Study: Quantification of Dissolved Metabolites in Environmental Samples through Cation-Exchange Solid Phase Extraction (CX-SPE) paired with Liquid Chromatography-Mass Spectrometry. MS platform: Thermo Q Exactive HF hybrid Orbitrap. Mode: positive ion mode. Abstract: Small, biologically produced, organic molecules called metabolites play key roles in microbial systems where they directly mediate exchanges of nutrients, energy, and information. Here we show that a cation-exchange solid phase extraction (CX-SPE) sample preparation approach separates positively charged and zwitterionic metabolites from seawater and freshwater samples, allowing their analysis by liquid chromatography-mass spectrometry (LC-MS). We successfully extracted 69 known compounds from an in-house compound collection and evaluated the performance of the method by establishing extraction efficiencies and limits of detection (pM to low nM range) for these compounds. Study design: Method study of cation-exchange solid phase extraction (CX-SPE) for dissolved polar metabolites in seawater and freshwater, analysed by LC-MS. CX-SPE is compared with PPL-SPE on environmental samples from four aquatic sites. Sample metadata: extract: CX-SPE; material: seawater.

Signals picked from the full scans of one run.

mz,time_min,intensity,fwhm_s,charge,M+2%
155.107,2.25,1.3e5,5,-,-
151.097,2.26,2.5e6,4,1,-
100.076,2.26,2.4e6,6,1,-
152.071,2.26,1.8e6,4,1,-
186.113,2.26,1.2e6,5,1,-
168.123,2.26,9.2e5,4,-,-
174.055,2.26,7.1e5,4,-,-
196.155,2.26,6.4e5,4,-,-
88.040,2.26,6.3e5,5,-,-
156.102,2.26,5.3e5,4,-,-
110.060,2.26,5.2e5,6,-,-
170.118,2.26,4.5e5,6,-,-
74.061,2.26,3.8e5,11,-,-
228.123,2.26,3.8e5,4,-,-
168.102,2.26,3.7e5,5,-,-
150.076,2.26,3.4e5,4,-,-
199.108,2.26,3.3e5,5,-,-
125.071,2.26,3.3e5,21,-,-
188.128,2.26,3.0e5,5,-,-
130.087,2.26,3.0e5,7,-,-
89.060,2.26,2.8e5,4,-,-
135.097,2.26,2.6e5,9,-,-
223.108,2.26,2.3e5,4,-,-
197.129,2.26,2.2e5,4,-,-
184.133,2.26,2.1e5,5,-,-
196.097,2.26,2.0e5,5,-,-
200.128,2.26,1.8e5,5,-,-
181.061,2.26,1.8e5,4,-,-
174.113,2.26,1.8e5,4,-,-
210.113,2.26,1.7e5,6,-,-
187.108,2.26,1.7e5,7,-,-
164.071,2.26,1.6e5,4,-,-
181.097,2.26,1.6e5,6,-,-
227.139,2.26,1.6e5,5,-,-
134.060,2.26,1.6e5,5,-,-
209.092,2.26,1.5e5,5,-,-
303.203,2.26,1.5e5,5,-,-
178.086,2.26,1.5e5,9,-,-
159.113,2.26,1.4e5,8,-,-
169.097,2.26,1.4e5,6,-,-
139.087,2.26,1.4e5,17,-,-
198.113,2.26,1.4e5,5,-,-
182.081,2.26,1.4e5,5,-,-
121.040,2.26,1.3e5,4,-,-
124.087,2.28,3.0e6,5,1,2
125.082,2.28,1.0e6,6,1,11
138.055,2.28,6.1e5,5,-,-
144.102,2.28,5.9e5,6,-,-
98.072,2.28,3.6e5,7,-,-
190.050,2.28,1.5e5,6,-,-
380.174,2.28,1.5e5,7,-,-
82.066,2.28,1.5e5,6,-,-
253.128,2.28,1.4e5,5,-,-
192.096,2.28,1.3e5,5,-,-
171.113,2.33,2.2e6,561,-,-
446.168,2.33,1.4e5,30,-,-
60.058,2.36,2.7e5,301,-,-
62.061,2.37,1.4e5,222,-,-
95.061,2.39,2.8e6,130,1,-
142.086,2.39,1.6e5,21,-,-
445.165,2.40,7.0e5,32,-,-
86.061,2.40,2.2e5,23,-,-
225.207,2.42,1.7e5,45,-,-
172.076,2.48,9.6e5,29,1,-
75.056,2.48,3.0e5,11,-,-
96.045,2.54,2.3e5,13,-,-
75.056,2.57,2.9e5,24,-,-
89.072,2.59,3.7e5,17,-,-
128.954,2.70,1.5e5,166,-,-
88.076,2.83,2.5e5,8,-,-
93.022,2.83,2.1e5,358,-,-
144.982,2.84,8.4e5,15,1,43
411.989,2.84,4.1e5,15,1,46
429.016,2.84,3.5e5,14,-,-
353.936,2.84,2.2e5,13,-,-
456.027,2.84,1.7e5,21,-,-
431.014,2.84,1.7e5,12,-,-
397.974,2.84,1.3e5,13,-,-
162.009,2.86,2.1e5,11,-,-
93.045,2.89,1.3e5,16,-,-
97.040,2.92,8.0e5,13,1,-
88.076,3.01,2.8e5,32,-,-
102.092,3.01,2.2e5,46,-,-
121.040,3.03,1.1e6,43,1,-
130.086,3.04,4.0e5,32,1,-
93.045,3.04,1.8e5,31,-,-
139.050,3.06,6.8e5,45,1,-
100.076,3.06,3.4e5,71,-,-
382.130,3.11,2.9e5,262,-,-
125.082,3.12,3.9e5,38,-,-
124.040,3.15,1.6e5,48,-,-
85.077,3.17,4.2e5,4,-,-
98.072,3.18,1.8e5,35,-,-
125.082,3.25,3.7e5,7,-,-
87.056,3.28,2.5e5,192,-,-
309.041,3.37,2.7e6,271,-,-
125.082,3.53,4.2e5,147,-,-
171.084,3.54,2.3e6,22,1,-
153.074,3.54,1.4e6,23,1,-
170.100,3.59,1.4e5,23,-,-
